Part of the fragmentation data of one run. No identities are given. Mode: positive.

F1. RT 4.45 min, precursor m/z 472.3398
(66.9387,5)
(79.0545,5)
(80.9481,14)
(81.0701,7)
(82.9451,6)
(91.8894,13)
(93.0702,5)
(95.0855,5)
(109.1013,7)
(121.1018,7)
(133.1014,8)
(147.1173,6)
(252.2894,5)
(472.3401,100)

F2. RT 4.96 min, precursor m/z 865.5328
(80.9481,100)
(82.9451,17)
(357.2793,10)
(437.2643,14)
(438.2669,3)
(473.2415,21)
(473.3242,52)
(474.2451,6)
(474.3276,16)
(475.2379,3)

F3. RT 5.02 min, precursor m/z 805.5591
(413.2667,100)
(414.2701,31)
(415.2825,24)

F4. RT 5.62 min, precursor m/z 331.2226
(76.0397,5)
(80.9479,6)
(83.0857,4)
(90.9770,3)
(91.8903,4)
(95.0856,6)
(97.0650,5)
(97.1013,4)
(117.8451,3)
(126.0221,7)
(128.9539,9)
(149.0600,6)
(213.7639,4)
(331.2225,100)

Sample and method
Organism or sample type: Homo sapiens
MS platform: Q Exactive
Preparation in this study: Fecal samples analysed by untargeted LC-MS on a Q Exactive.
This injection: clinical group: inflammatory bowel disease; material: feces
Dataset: IBD Stool Samples Metabolomics
